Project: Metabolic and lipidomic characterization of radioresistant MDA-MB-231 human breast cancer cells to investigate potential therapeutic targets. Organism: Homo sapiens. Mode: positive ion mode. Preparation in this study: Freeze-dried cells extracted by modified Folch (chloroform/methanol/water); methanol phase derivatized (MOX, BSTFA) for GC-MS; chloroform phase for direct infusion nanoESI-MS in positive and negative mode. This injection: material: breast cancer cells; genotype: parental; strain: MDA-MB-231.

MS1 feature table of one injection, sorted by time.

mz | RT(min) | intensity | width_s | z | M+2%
805.4 | 1.22 | 2.9e4 | 6 | 1 | -
782.3 | 1.22 | 2.6e4 | 2 | - | -
577.1 | 1.22 | 2.6e4 | 3 | - | -
985.6 | 1.22 | 2.3e4 | 7 | - | -
1070.4 | 1.22 | 2.2e4 | 1 | - | -
683.8 | 1.22 | 2.2e4 | 1 | - | -
824.4 | 1.22 | 1.9e4 | 16 | - | -
606.7 | 1.22 | 1.7e4 | 7 | - | -
562.8 | 1.22 | 3.7e4 | 4 | - | -
594.0 | 1.22 | 2.8e4 | 3 | - | -
783.7 | 1.22 | 2.4e4 | 5 | - | -
833.7 | 1.22 | 2.4e4 | 6 | - | -
812.5 | 1.22 | 2.1e4 | 7 | 1 | -
721.7 | 1.22 | 1.8e4 | 2 | - | -
796.0 | 1.23 | 2.3e4 | 2 | - | -
1041.7 | 1.23 | 2.8e4 | 1 | - | -
610.3 | 1.23 | 2.6e4 | 4 | - | -
1026.5 | 1.23 | 2.4e4 | 2 | - | -
944.3 | 1.23 | 2.0e4 | 2 | - | -
775.5 | 1.23 | 2.0e4 | 2 | - | -
598.2 | 1.23 | 1.8e4 | 4 | - | -
1014.5 | 1.23 | 2.4e4 | 12 | - | -
789.9 | 1.23 | 2.3e4 | 2 | - | -
814.6 | 1.23 | 2.2e4 | 4 | - | -
1037.5 | 1.23 | 2.1e4 | 11 | - | -
813.4 | 1.23 | 2.0e4 | 7 | - | -
756.5 | 1.23 | 1.7e4 | 3 | - | -
798.9 | 1.23 | 3.1e4 | 3 | - | -
796.6 | 1.23 | 2.6e4 | 4 | - | -
823.0 | 1.23 | 2.4e4 | 16 | - | -
612.6 | 1.23 | 2.2e4 | 3 | - | -
762.6 | 1.23 | 3.5e4 | 9 | - | -
790.7 | 1.23 | 2.3e4 | 3 | - | -
748.1 | 1.23 | 2.1e4 | 5 | - | -
613.2 | 1.23 | 1.9e4 | 10 | - | -
580.9 | 1.23 | 1.9e4 | 6 | - | -
1033.9 | 1.23 | 1.9e4 | 5 | - | -
585.1 | 1.24 | 2.5e4 | 7 | - | -
686.2 | 1.24 | 2.3e4 | 8 | - | -
822.6 | 1.24 | 2.0e4 | 4 | - | -
1031.3 | 1.24 | 1.7e4 | 1 | - | -
822.6 | 1.24 | 1.8e4 | 8 | - | -
836.7 | 1.24 | 1.7e4 | 2 | - | -
706.5 | 1.24 | 2.6e4 | 5 | - | -
537.1 | 1.24 | 2.3e4 | 8 | - | -
680.1 | 1.24 | 2.1e4 | 5 | - | -
775.6 | 1.24 | 2.1e4 | 2 | - | -
795.6 | 1.24 | 1.9e4 | 4 | - | -
705.5 | 1.24 | 1.8e4 | 11 | - | -
1040.8 | 1.24 | 1.7e4 | 1 | - | -
592.8 | 1.24 | 2.9e4 | 5 | - | -
625.4 | 1.24 | 2.4e4 | 1 | - | -
766.2 | 1.24 | 1.9e4 | 3 | - | -
598.8 | 1.24 | 1.9e4 | 9 | - | -
1168.4 | 1.24 | 1.9e4 | 6 | - | -
579.2 | 1.24 | 2.9e4 | 4 | - | -
820.7 | 1.24 | 2.5e4 | 4 | - | -
796.0 | 1.24 | 2.5e4 | 2 | - | -
768.6 | 1.24 | 2.4e4 | 1 | 1 | -
684.1 | 1.24 | 2.4e4 | 5 | - | -
793.2 | 1.24 | 1.9e4 | 3 | - | -
831.0 | 1.24 | 1.8e4 | 2 | - | -
772.6 | 1.24 | 1.7e4 | 6 | - | -
1009.0 | 1.25 | 2.9e4 | 5 | - | -
815.0 | 1.25 | 2.7e4 | 10 | - | -
808.6 | 1.25 | 2.6e4 | 5 | 1 | -
754.6 | 1.25 | 1.9e4 | 5 | - | -
822.2 | 1.25 | 1.9e4 | 3 | - | -
614.9 | 1.25 | 1.9e4 | 9 | 1 | -
768.5 | 1.25 | 2.5e4 | 6 | 1 | -
718.8 | 1.25 | 2.3e4 | 2 | - | -
685.1 | 1.25 | 2.2e4 | 7 | - | -
615.1 | 1.25 | 2.1e4 | 15 | - | -
772.7 | 1.25 | 2.0e4 | 4 | - | -
781.4 | 1.25 | 1.8e4 | 3 | - | -
1042.0 | 1.25 | 1.8e4 | 6 | - | -
1072.5 | 1.25 | 1.7e4 | 5 | - | -
608.8 | 1.25 | 3.0e4 | 12 | - | -
1009.7 | 1.25 | 3.3e4 | 5 | - | -
806.6 | 1.25 | 2.3e4 | 4 | - | -
627.8 | 1.25 | 2.0e4 | 8 | - | -
590.6 | 1.25 | 1.8e4 | 8 | - | -
1044.5 | 1.25 | 1.7e4 | 1 | 1 | -
641.2 | 1.25 | 1.7e4 | 1 | - | -
734.6 | 1.25 | 3.6e4 | 3 | 1 | -
532.1 | 1.25 | 3.0e4 | 3 | - | -
608.6 | 1.25 | 2.7e4 | 7 | - | -
611.9 | 1.25 | 2.4e4 | 11 | - | -
833.1 | 1.25 | 2.3e4 | 5 | - | -
592.3 | 1.25 | 2.3e4 | 6 | - | -
1008.1 | 1.25 | 2.0e4 | 3 | - | -
834.6 | 1.26 | 3.1e4 | 5 | - | -
609.9 | 1.26 | 2.4e4 | 5 | - | -
824.7 | 1.26 | 2.1e4 | 21 | - | -
794.5 | 1.26 | 2.8e4 | 2 | - | -
790.2 | 1.26 | 2.5e4 | 4 | - | -
684.1 | 1.26 | 2.3e4 | 6 | - | -
897.2 | 1.26 | 1.8e4 | 6 | - | -
680.0 | 1.26 | 1.8e4 | 3 | - | -
777.3 | 1.26 | 1.8e4 | 4 | - | -
